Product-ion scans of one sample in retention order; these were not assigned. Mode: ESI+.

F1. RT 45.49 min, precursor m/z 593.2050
|m/z|rel. int.|
|:---|:---|
|549.137|24|
|481.523|31|
|480.904|100|
|472.296|21|
|363.945|29|
|341.953|43|
|273.784|31|
|251.717|18|
|221.230|20|
|177.189|20|

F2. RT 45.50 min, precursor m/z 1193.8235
|m/z|rel. int.|
|:---|:---|
|1149.559|54|
|1106.822|68|
|1105.678|54|
|943.779|100|
|750.547|68|
|661.613|61|
|617.306|77|
|529.477|55|
|383.376|85|
|353.282|50|

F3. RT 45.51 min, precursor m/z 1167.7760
|m/z|rel. int.|
|:---|:---|
|1079.910|100|
|1061.725|40|
|943.691|45|
|841.776|44|
|661.574|71|
|577.545|39|
|529.384|64|
|397.291|38|
|353.237|57|
|265.161|39|

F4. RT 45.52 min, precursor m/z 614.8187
|m/z|rel. int.|
|:---|:---|
|606.694|48|
|605.992|100|
|584.157|5|
|562.170|8|
|482.102|5|
|481.120|42|
|398.661|5|
|376.966|6|
|273.800|9|
|251.907|5|

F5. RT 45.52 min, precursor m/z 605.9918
|m/z|rel. int.|
|:---|:---|
|584.011|12|
|562.184|18|
|480.865|100|
|472.294|28|
|376.766|21|
|355.024|14|
|265.182|12|
|243.160|9|
|229.833|21|
|177.200|10|

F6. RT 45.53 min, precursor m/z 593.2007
|m/z|rel. int.|
|:---|:---|
|571.161|11|
|481.093|100|
|472.509|22|
|385.860|10|
|364.005|24|
|357.257|11|
|341.771|23|
|319.745|11|
|273.820|14|
|221.148|15|

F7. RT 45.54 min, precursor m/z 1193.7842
|m/z|rel. int.|
|:---|:---|
|1150.989|72|
|943.631|85|
|885.849|57|
|705.632|75|
|661.490|63|
|573.430|85|
|485.251|98|
|397.440|93|
|383.197|68|
|309.243|100|

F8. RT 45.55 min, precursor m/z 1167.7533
|m/z|rel. int.|
|:---|:---|
|1123.689|100|
|943.537|53|
|929.613|47|
|771.522|48|
|617.380|43|
|573.252|62|
|485.377|71|
|441.347|91|
|397.366|46|
|265.240|54|

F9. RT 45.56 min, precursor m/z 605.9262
|m/z|rel. int.|
|:---|:---|
|591.517|5|
|584.073|11|
|561.953|10|
|481.000|100|
|472.448|24|
|376.974|14|
|354.956|11|
|273.776|15|
|251.749|21|
|177.215|7|

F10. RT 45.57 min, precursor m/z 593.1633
|m/z|rel. int.|
|:---|:---|
|571.018|18|
|548.935|16|
|480.940|100|
|472.465|32|
|363.910|18|
|342.031|20|
|273.714|20|
|251.720|16|
|221.273|22|
|177.219|13|

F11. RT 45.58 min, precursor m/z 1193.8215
|m/z|rel. int.|
|:---|:---|
|1149.677|68|
|1105.641|98|
|943.681|100|
|749.508|49|
|705.808|65|
|691.744|40|
|573.274|63|
|485.285|74|
|397.452|50|
|383.286|60|

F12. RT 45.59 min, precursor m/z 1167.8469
|m/z|rel. int.|
|:---|:---|
|1123.807|100|
|1079.702|87|
|943.641|65|
|881.817|38|
|529.413|91|
|485.347|46|
|397.395|49|
|357.364|92|
|353.368|68|
|309.118|81|

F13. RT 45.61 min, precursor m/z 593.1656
|m/z|rel. int.|
|:---|:---|
|548.999|13|
|480.953|100|
|472.377|16|
|385.984|16|
|363.780|20|
|357.192|15|
|341.903|27|
|295.780|14|
|221.144|19|
|133.159|11|

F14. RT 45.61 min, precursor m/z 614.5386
|m/z|rel. int.|
|:---|:---|
|606.677|48|
|605.960|100|
|605.221|11|
|481.546|29|
|480.832|41|
|420.936|8|
|398.986|10|
|376.813|8|
|295.801|8|
|251.799|10|

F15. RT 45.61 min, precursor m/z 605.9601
|m/z|rel. int.|
|:---|:---|
|584.131|13|
|561.928|11|
|481.023|100|
|472.312|21|
|383.390|11|
|376.913|12|
|354.756|12|
|251.761|18|
|229.752|21|
|221.202|14|

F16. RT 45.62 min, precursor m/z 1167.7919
|m/z|rel. int.|
|:---|:---|
|1123.690|56|
|943.609|74|
|573.377|88|
|529.224|45|
|485.343|54|
|397.316|100|
|357.339|89|
|353.395|91|
|313.375|43|
|309.221|66|

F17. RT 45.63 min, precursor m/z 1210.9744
|m/z|rel. int.|
|:---|:---|
|1194.804|66|
|1193.806|100|
|1193.200|18|
|1191.813|9|
|943.586|5|
|661.493|5|
|485.290|5|
|441.405|6|
|383.394|5|
|339.385|5|

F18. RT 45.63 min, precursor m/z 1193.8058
|m/z|rel. int.|
|:---|:---|
|1149.956|78|
|943.526|100|
|793.579|92|
|705.378|99|
|617.421|74|
|441.299|80|
|397.328|99|
|383.187|86|
|353.302|92|
|265.249|79|

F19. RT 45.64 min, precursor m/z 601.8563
|m/z|rel. int.|
|:---|:---|
|593.717|57|
|593.047|100|
|584.880|4|
|549.142|3|
|480.893|14|
|407.900|4|
|363.784|4|
|341.764|3|
|273.884|4|
|251.808|3|

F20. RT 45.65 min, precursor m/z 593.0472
|m/z|rel. int.|
|:---|:---|
|549.124|18|
|481.014|100|
|472.470|16|
|363.747|15|
|357.363|12|
|341.812|18|
|319.816|12|
|273.895|17|
|229.888|20|
|221.144|12|

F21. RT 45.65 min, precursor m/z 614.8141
|m/z|rel. int.|
|:---|:---|
|606.639|56|
|605.840|100|
|562.133|7|
|482.126|5|
|481.089|44|
|398.976|6|
|355.050|5|
|295.691|5|
|273.704|6|
|251.858|6|

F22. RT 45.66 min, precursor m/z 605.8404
|m/z|rel. int.|
|:---|:---|
|583.962|9|
|562.210|14|
|480.992|100|
|472.473|35|
|376.977|12|
|295.692|10|
|273.706|12|
|251.813|16|
|229.821|13|
|221.169|9|

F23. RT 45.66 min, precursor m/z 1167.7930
|m/z|rel. int.|
|:---|:---|
|1123.901|92|
|1079.717|76|
|943.628|87|
|749.597|58|
|705.455|97|
|573.584|44|
|485.292|51|
|397.432|64|
|353.232|41|
|313.373|100|

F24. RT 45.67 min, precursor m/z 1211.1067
|m/z|rel. int.|
|:---|:---|
|1194.900|67|
|1193.880|100|
|1193.258|22|
|1191.812|8|
|573.345|4|
|441.220|5|
|397.297|5|
|353.267|5|
|339.357|6|
|309.273|5|

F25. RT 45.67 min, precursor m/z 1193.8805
|m/z|rel. int.|
|:---|:---|
|1149.854|83|
|1061.928|77|
|943.551|85|
|837.294|72|
|661.466|100|
|573.552|89|
|529.469|90|
|485.292|97|
|309.265|94|
|265.203|86|

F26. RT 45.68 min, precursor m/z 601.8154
|m/z|rel. int.|
|:---|:---|
|593.721|55|
|592.997|100|
|584.745|4|
|571.289|4|
|549.244|5|
|480.885|17|
|408.053|4|
|385.783|3|
|342.057|3|
|273.825|3|

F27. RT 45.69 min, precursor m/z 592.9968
|m/z|rel. int.|
|:---|:---|
|571.686|13|
|570.988|16|
|548.895|13|
|480.963|100|
|472.486|18|
|385.926|15|
|363.726|21|
|341.828|18|
|319.822|18|
|221.230|20|

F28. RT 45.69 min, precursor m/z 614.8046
|m/z|rel. int.|
|:---|:---|
|606.675|48|
|605.948|100|
|604.991|6|
|584.193|6|
|562.245|7|
|482.053|5|
|481.080|49|
|472.306|6|
|377.084|7|
|273.903|7|

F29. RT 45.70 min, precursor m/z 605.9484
|m/z|rel. int.|
|:---|:---|
|584.383|11|
|562.114|13|
|481.529|24|
|480.869|100|
|472.518|17|
|376.713|17|
|354.806|17|
|243.176|12|
|229.762|16|
|221.252|27|

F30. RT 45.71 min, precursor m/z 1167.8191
|m/z|rel. int.|
|:---|:---|
|1124.275|42|
|1123.641|86|
|1035.903|48|
|943.779|100|
|793.333|79|
|771.550|42|
|705.448|65|
|485.448|55|
|357.305|60|
|309.359|52|

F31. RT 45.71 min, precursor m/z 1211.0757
|m/z|rel. int.|
|:---|:---|
|1194.799|67|
|1193.807|100|
|1193.180|25|
|1191.827|11|
|617.429|5|
|485.412|5|
|397.312|5|
|383.207|5|
|353.344|6|
|309.236|7|

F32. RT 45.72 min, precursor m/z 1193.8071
|m/z|rel. int.|
|:---|:---|
|1150.927|64|
|1150.035|100|
|1105.825|82|
|943.613|76|
|661.138|61|
|617.568|85|
|529.529|82|
|441.394|66|
|353.305|63|
|339.282|67|

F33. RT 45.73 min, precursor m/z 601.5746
|m/z|rel. int.|
|:---|:---|
|593.655|47|
|592.992|100|
|584.695|4|
|570.959|4|
|481.526|14|
|480.871|17|
|407.951|5|
|364.437|4|
|363.718|5|
|342.027|5|

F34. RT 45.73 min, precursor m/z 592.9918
|m/z|rel. int.|
|:---|:---|
|571.137|22|
|549.003|20|
|481.014|100|
|472.359|17|
|363.889|29|
|341.861|21|
|319.892|18|
|229.758|23|
|221.213|18|
|133.177|17|

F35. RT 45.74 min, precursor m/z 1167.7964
|m/z|rel. int.|
|:---|:---|
|1079.753|62|
|943.670|100|
|749.549|53|
|705.428|79|
|661.540|51|
|573.503|76|
|485.328|50|
|441.487|72|
|397.276|54|
|357.221|85|

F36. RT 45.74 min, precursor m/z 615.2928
|m/z|rel. int.|
|:---|:---|
|607.162|12|
|606.162|100|
|605.170|7|
|562.672|3|
|482.087|4|
|481.100|24|
|399.000|3|
|377.067|4|
|295.857|3|
|273.803|4|

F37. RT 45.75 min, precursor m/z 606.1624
|m/z|rel. int.|
|:---|:---|
|562.050|10|
|481.060|100|
|472.303|18|
|398.940|10|
|376.899|9|
|273.817|14|
|265.155|9|
|251.860|17|
|229.753|15|
|207.793|9|

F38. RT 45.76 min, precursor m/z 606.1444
|m/z|rel. int.|
|:---|:---|
|584.145|11|
|561.976|12|
|481.035|100|
|472.513|18|
|376.676|12|
|354.832|10|
|273.846|9|
|251.755|19|
|221.172|16|
|207.803|9|

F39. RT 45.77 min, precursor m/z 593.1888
|m/z|rel. int.|
|:---|:---|
|571.192|16|
|480.999|100|
|472.497|25|
|363.959|25|
|357.315|13|
|341.718|18|
|319.744|13|
|273.799|14|
|251.862|12|
|221.257|17|

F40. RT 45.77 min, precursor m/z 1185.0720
|m/z|rel. int.|
|:---|:---|
|1169.841|11|
|1168.819|50|
|1167.800|100|
|617.433|4|
|441.334|4|
|397.327|5|
|357.263|7|
|353.193|3|
|313.278|4|
|309.308|5|

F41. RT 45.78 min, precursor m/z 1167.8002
|m/z|rel. int.|
|:---|:---|
|1123.763|82|
|1079.419|65|
|943.588|100|
|661.605|99|
|617.303|91|
|529.396|78|
|441.410|74|
|357.226|81|
|353.393|55|
|313.331|84|

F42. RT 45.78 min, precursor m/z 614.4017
|m/z|rel. int.|
|:---|:---|
|606.719|41|
|605.997|100|
|605.132|14|
|597.266|7|
|584.160|8|
|562.166|12|
|481.115|66|
|420.874|7|
|295.768|10|
|229.740|7|

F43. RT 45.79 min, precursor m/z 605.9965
|m/z|rel. int.|
|:---|:---|
|584.107|9|
|562.118|9|
|481.005|100|
|472.433|26|
|383.377|7|
|376.867|6|
|355.038|8|
|229.776|12|
|221.142|8|
|199.238|8|

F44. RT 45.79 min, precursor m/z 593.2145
|m/z|rel. int.|
|:---|:---|
|584.198|41|
|571.080|20|
|549.178|19|
|481.042|100|
|472.568|20|
|363.927|20|
|341.811|19|
|273.787|16|
|251.749|19|
|221.162|17|

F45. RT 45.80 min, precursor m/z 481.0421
|m/z|rel. int.|
|:---|:---|
|472.493|100|
|463.356|8|
|459.125|11|
|437.154|14|
|265.089|6|
|251.908|10|
|243.240|9|
|229.746|15|
|221.154|9|
|133.065|9|

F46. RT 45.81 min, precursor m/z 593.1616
|m/z|rel. int.|
|:---|:---|
|571.192|17|
|549.173|20|
|481.036|100|
|472.506|24|
|363.830|22|
|341.917|33|
|319.875|13|
|273.800|20|
|265.279|16|
|221.220|15|

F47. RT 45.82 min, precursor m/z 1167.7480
|m/z|rel. int.|
|:---|:---|
|1123.907|100|
|1079.754|74|
|885.604|55|
|859.823|53|
|661.636|71|
|617.512|51|
|441.370|61|
|357.305|100|
|313.306|61|
|265.076|53|

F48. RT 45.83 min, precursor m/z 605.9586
|m/z|rel. int.|
|:---|:---|
|561.988|17|
|481.040|100|
|472.245|20|
|376.839|9|
|354.979|11|
|339.266|9|
|295.744|8|
|273.694|9|
|251.720|14|
|221.171|10|

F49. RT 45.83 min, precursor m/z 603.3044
|m/z|rel. int.|
|:---|:---|
|595.592|2|
|594.609|6|
|593.679|62|
|593.062|100|
|584.727|2|
|549.191|3|
|483.504|2|
|482.016|2|
|481.074|12|
|251.801|2|

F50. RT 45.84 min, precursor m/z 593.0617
|m/z|rel. int.|
|:---|:---|
|571.093|17|
|481.535|50|
|480.791|100|
|472.519|37|
|363.832|35|
|357.250|17|
|341.946|33|
|319.933|23|
|313.316|19|
|221.103|31|

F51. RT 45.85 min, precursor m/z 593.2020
|m/z|rel. int.|
|:---|:---|
|571.139|13|
|549.119|19|
|481.075|100|
|472.405|21|
|385.866|12|
|363.745|22|
|341.858|15|
|319.770|13|
|295.754|11|
|221.186|18|

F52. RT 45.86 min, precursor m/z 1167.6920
|m/z|rel. int.|
|:---|:---|
|1079.770|57|
|841.589|40|
|705.618|44|
|683.602|45|
|661.302|65|
|485.422|39|
|357.297|100|
|313.327|55|
|309.255|89|
|265.301|51|

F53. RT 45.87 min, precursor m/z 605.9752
|m/z|rel. int.|
|:---|:---|
|583.882|9|
|481.085|100|
|472.267|16|
|376.919|12|
|354.652|9|
|339.376|9|
|295.810|11|
|251.759|18|
|243.231|8|
|221.140|13|

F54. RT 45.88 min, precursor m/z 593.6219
|m/z|rel. int.|
|:---|:---|
|571.660|17|
|549.644|15|
|482.077|22|
|481.263|100|
|473.226|22|
|364.103|21|
|342.126|26|
|319.995|19|
|273.853|20|
|229.872|23|

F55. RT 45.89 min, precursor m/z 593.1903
|m/z|rel. int.|
|:---|:---|
|571.253|21|
|549.104|27|
|481.012|100|
|472.467|15|
|363.906|21|
|341.808|31|
|273.732|21|
|251.733|19|
|221.204|15|
|177.164|11|

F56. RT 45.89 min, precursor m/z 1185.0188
|m/z|rel. int.|
|:---|:---|
|1169.799|10|
|1168.712|51|
|1167.759|100|
|617.563|4|
|529.315|5|
|441.249|5|
|357.354|5|
|353.194|4|
|313.371|5|
|265.284|4|

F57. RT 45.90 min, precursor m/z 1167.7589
|m/z|rel. int.|
|:---|:---|
|1124.015|41|
|1079.686|48|
|943.717|70|
|705.597|37|
|661.492|52|
|617.469|44|
|573.329|55|
|357.162|100|
|353.348|35|
|313.245|35|

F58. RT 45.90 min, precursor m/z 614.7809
|m/z|rel. int.|
|:---|:---|
|607.228|8|
|606.131|100|
|605.168|11|
|482.075|4|
|481.095|34|
|472.548|5|
|398.694|4|
|376.988|4|
|295.814|6|
|273.814|7|

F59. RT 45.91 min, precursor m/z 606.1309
|m/z|rel. int.|
|:---|:---|
|584.000|8|
|562.203|10|
|481.060|100|
|472.248|18|
|376.968|15|
|355.031|8|
|273.871|10|
|251.787|13|
|243.151|9|
|221.207|15|

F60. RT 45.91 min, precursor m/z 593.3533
|m/z|rel. int.|
|:---|:---|
|584.768|37|
|583.880|30|
|549.142|30|
|481.704|55|
|480.890|100|
|472.544|33|
|363.725|28|
|341.788|31|
|320.011|22|
|221.196|27|

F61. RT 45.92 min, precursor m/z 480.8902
|m/z|rel. int.|
|:---|:---|
|472.447|100|
|436.925|8|
|428.651|12|
|353.301|7|
|309.262|7|
|295.870|10|
|287.134|6|
|265.222|7|
|251.759|20|
|177.021|9|

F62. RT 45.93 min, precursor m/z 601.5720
|m/z|rel. int.|
|:---|:---|
|593.633|52|
|593.005|100|
|571.231|6|
|549.093|6|
|481.082|33|
|385.924|7|
|363.955|9|
|341.939|6|
|273.709|6|
|251.791|6|

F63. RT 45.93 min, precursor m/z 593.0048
|m/z|rel. int.|
|:---|:---|
|570.902|13|
|549.011|20|
|481.059|100|
|472.478|24|
|385.934|19|
|363.923|24|
|341.836|26|
|295.855|16|
|273.757|24|
|221.183|14|

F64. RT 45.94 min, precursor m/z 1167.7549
|m/z|rel. int.|
|:---|:---|
|1123.775|57|
|1079.818|59|
|1035.688|58|
|943.759|68|
|793.508|57|
|485.419|66|
|441.416|65|
|357.375|96|
|353.252|56|
|313.386|100|

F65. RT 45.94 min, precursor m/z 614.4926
|m/z|rel. int.|
|:---|:---|
|606.647|42|
|606.031|100|
|605.426|32|
|562.266|10|
|481.549|34|
|480.852|40|
|377.031|11|
|273.873|11|
|251.783|11|
|229.754|11|

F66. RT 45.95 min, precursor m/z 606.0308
|m/z|rel. int.|
|:---|:---|
|583.972|10|
|480.999|100|
|472.328|19|
|383.423|9|
|376.782|10|
|354.812|13|
|317.766|7|
|199.220|7|
|177.177|12|
|133.137|7|

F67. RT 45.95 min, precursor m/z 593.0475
|m/z|rel. int.|
|:---|:---|
|584.163|46|
|571.340|15|
|549.165|18|
|481.081|100|
|472.281|16|
|459.062|16|
|364.045|25|
|341.987|27|
|251.818|22|
|221.267|19|

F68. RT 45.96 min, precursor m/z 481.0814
|m/z|rel. int.|
|:---|:---|
|472.476|100|
|464.318|7|
|463.561|17|
|458.849|10|
|436.878|13|
|428.403|10|
|384.123|7|
|243.167|11|
|199.175|6|
|133.121|9|

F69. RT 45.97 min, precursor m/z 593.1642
|m/z|rel. int.|
|:---|:---|
|570.878|14|
|549.166|22|
|481.016|100|
|472.549|19|
|363.902|20|
|342.076|25|
|319.904|19|
|251.747|15|
|229.859|18|
|221.200|18|

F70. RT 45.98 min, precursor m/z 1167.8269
|m/z|rel. int.|
|:---|:---|
|1123.855|40|
|1080.750|60|
|1079.598|48|
|943.675|100|
|705.648|46|
|665.324|36|
|617.517|71|
|485.300|47|
|353.258|38|
|309.362|45|

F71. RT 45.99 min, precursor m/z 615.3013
|m/z|rel. int.|
|:---|:---|
|606.725|66|
|605.934|100|
|605.163|17|
|481.570|17|
|480.875|17|
|472.426|4|
|377.013|5|
|295.718|5|
|273.891|5|
|221.088|4|

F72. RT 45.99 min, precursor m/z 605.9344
|m/z|rel. int.|
|:---|:---|
|583.955|7|
|561.954|12|
|481.021|100|
|472.510|25|
|376.787|14|
|354.705|9|
|295.816|10|
|265.270|8|
|221.203|16|
|177.077|9|

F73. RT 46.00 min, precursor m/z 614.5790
|m/z|rel. int.|
|:---|:---|
|607.102|8|
|606.120|100|
|605.108|14|
|597.306|4|
|481.988|6|
|481.097|45|
|399.090|5|
|376.712|5|
|295.787|6|
|273.874|7|

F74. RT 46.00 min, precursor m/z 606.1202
|m/z|rel. int.|
|:---|:---|
|584.185|12|
|561.949|13|
|481.055|100|
|472.413|23|
|376.915|14|
|354.710|10|
|273.867|13|
|229.804|17|
|221.194|22|
|133.162|9|

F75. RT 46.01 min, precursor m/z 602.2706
|m/z|rel. int.|
|:---|:---|
|593.688|75|
|592.967|100|
|571.288|3|
|549.173|4|
|481.111|20|
|407.821|3|
|364.000|4|
|341.953|3|
|273.869|4|
|251.862|3|

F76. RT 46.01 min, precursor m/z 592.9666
|m/z|rel. int.|
|:---|:---|
|548.854|13|
|481.014|100|
|472.558|23|
|385.905|17|
|363.781|16|
|341.787|17|
|273.709|13|
|251.745|20|
|221.183|17|
|177.166|16|

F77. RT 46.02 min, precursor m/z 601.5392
|m/z|rel. int.|
|:---|:---|
|593.666|45|
|593.005|100|
|584.662|4|
|549.251|6|
|481.555|13|
|480.881|19|
|385.851|5|
|363.868|6|
|342.048|6|
|251.833|5|

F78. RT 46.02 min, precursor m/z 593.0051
|m/z|rel. int.|
|:---|:---|
|548.902|14|
|480.941|100|
|472.324|18|
|363.700|13|
|341.888|31|
|319.745|12|
|273.723|17|
|265.227|14|
|229.789|20|
|221.191|22|

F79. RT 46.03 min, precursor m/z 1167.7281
|m/z|rel. int.|
|:---|:---|
|1123.555|70|
|943.446|100|
|837.695|64|
|749.589|94|
|573.533|88|
|529.319|85|
|441.244|98|
|357.200|93|
|353.336|80|
|309.252|80|

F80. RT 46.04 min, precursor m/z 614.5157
|m/z|rel. int.|
|:---|:---|
|607.095|10|
|606.211|100|
|605.466|36|
|562.191|8|
|481.984|9|
|481.093|61|
|398.960|9|
|376.768|7|
|273.835|9|
|251.750|8|

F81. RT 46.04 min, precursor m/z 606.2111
|m/z|rel. int.|
|:---|:---|
|583.967|9|
|561.967|10|
|481.045|100|
|473.054|8|
|472.256|15|
|376.850|9|
|273.831|9|
|251.796|15|
|221.190|11|
|177.217|10|

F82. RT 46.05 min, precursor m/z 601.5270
|m/z|rel. int.|
|:---|:---|
|593.640|50|
|593.024|100|
|584.140|5|
|571.285|7|
|549.224|7|
|481.096|34|
|363.972|9|
|342.005|6|
|295.850|5|
|273.861|7|

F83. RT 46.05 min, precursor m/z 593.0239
|m/z|rel. int.|
|:---|:---|
|549.123|22|
|480.959|100|
|472.350|26|
|407.854|13|
|363.905|22|
|341.908|23|
|313.287|13|
|273.836|16|
|251.874|23|
|221.087|20|

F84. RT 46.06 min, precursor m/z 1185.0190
|m/z|rel. int.|
|:---|:---|
|1169.859|10|
|1168.751|55|
|1167.724|100|
|617.560|4|
|529.467|4|
|485.359|4|
|357.176|6|
|353.236|4|
|313.269|5|
|309.256|4|

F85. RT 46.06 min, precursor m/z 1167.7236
|m/z|rel. int.|
|:---|:---|
|1123.859|80|
|1080.894|51|
|1079.640|56|
|991.679|56|
|943.801|100|
|573.307|54|
|485.397|60|
|397.260|72|
|357.180|91|
|313.279|94|

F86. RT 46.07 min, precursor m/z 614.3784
|m/z|rel. int.|
|:---|:---|
|606.707|44|
|606.013|100|
|605.141|22|
|597.592|6|
|584.236|8|
|562.218|8|
|481.561|22|
|480.928|33|
|398.930|6|
|251.841|7|

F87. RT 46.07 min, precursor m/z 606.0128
|m/z|rel. int.|
|:---|:---|
|584.086|6|
|562.003|10|
|481.037|100|
|472.278|18|
|376.926|12|
|354.770|12|
|273.793|11|
|265.226|6|
|221.219|8|
|177.082|7|

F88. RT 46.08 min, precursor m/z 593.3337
|m/z|rel. int.|
|:---|:---|
|585.161|26|
|584.181|63|
|549.091|18|
|481.040|100|
|458.812|13|
|364.001|25|
|341.930|27|
|273.809|16|
|251.820|17|
|221.230|17|

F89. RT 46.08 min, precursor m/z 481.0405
|m/z|rel. int.|
|:---|:---|
|473.691|17|
|472.537|100|
|463.449|22|
|428.790|6|
|273.819|16|
|251.737|20|
|243.288|7|
|221.272|18|
|207.823|9|
|199.058|5|

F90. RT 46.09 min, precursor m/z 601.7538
|m/z|rel. int.|
|:---|:---|
|593.635|56|
|593.029|100|
|584.211|4|
|549.260|5|
|482.063|4|
|481.095|22|
|386.071|5|
|364.060|6|
|342.047|4|
|273.831|4|

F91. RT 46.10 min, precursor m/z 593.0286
|m/z|rel. int.|
|:---|:---|
|571.023|21|
|549.120|16|
|480.963|100|
|472.347|23|
|385.770|15|
|363.711|22|
|341.920|34|
|319.884|19|
|313.311|15|
|221.211|16|

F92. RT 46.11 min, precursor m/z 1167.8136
|m/z|rel. int.|
|:---|:---|
|1123.598|86|
|943.704|59|
|705.444|41|
|661.490|53|
|573.404|68|
|529.338|61|
|441.271|57|
|397.310|50|
|357.080|67|
|309.363|100|

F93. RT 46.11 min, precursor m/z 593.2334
|m/z|rel. int.|
|:---|:---|
|585.202|23|
|584.187|81|
|571.078|18|
|549.254|20|
|481.075|100|
|363.906|22|
|341.938|29|
|273.860|21|
|251.859|21|
|221.240|20|

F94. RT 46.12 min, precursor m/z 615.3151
|m/z|rel. int.|
|:---|:---|
|607.167|13|
|606.218|100|
|605.128|15|
|597.798|4|
|584.294|4|
|481.206|29|
|398.985|3|
|339.421|3|
|273.882|4|
|251.840|4|

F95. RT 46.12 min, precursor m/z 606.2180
|m/z|rel. int.|
|:---|:---|
|584.161|11|
|561.757|12|
|481.042|100|
|472.493|27|
|376.973|14|
|295.688|12|
|265.279|11|
|221.124|17|
|207.802|10|
|177.192|11|

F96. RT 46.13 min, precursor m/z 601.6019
|m/z|rel. int.|
|:---|:---|
|593.611|46|
|592.927|100|
|584.615|6|
|549.238|7|
|480.834|20|
|407.883|6|
|385.993|5|
|342.018|5|
|273.723|5|
|251.832|5|

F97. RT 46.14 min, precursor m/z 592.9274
|m/z|rel. int.|
|:---|:---|
|548.931|21|
|481.478|38|
|480.835|100|
|472.524|32|
|363.728|23|
|320.001|18|
|251.741|31|
|229.794|26|
|221.128|22|
|177.150|19|

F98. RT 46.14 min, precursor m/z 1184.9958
|m/z|rel. int.|
|:---|:---|
|1169.783|10|
|1168.756|56|
|1167.792|100|
|943.785|4|
|573.393|4|
|397.361|4|
|357.382|5|
|353.302|5|
|313.378|4|
|309.338|6|

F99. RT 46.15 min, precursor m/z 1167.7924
|m/z|rel. int.|
|:---|:---|
|1123.814|61|
|943.548|40|
|793.516|100|
|771.660|51|
|705.352|41|
|617.427|85|
|573.317|51|
|529.494|73|
|441.436|52|
|265.237|67|

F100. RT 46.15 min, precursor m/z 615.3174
|m/z|rel. int.|
|:---|:---|
|606.779|64|
|605.953|100|
|605.159|22|
|597.381|6|
|562.358|6|
|482.077|5|
|481.109|37|
|295.856|6|
|273.698|4|
|251.820|5|

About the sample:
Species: Natrarchaeobius haloalkaliphilus
Instrument: LTQ XL
Setting: hypersaline lake isolate
Material: archaeal biomass lipid extract
Title: Lipidome of archaea From Hypersaline Lakes2
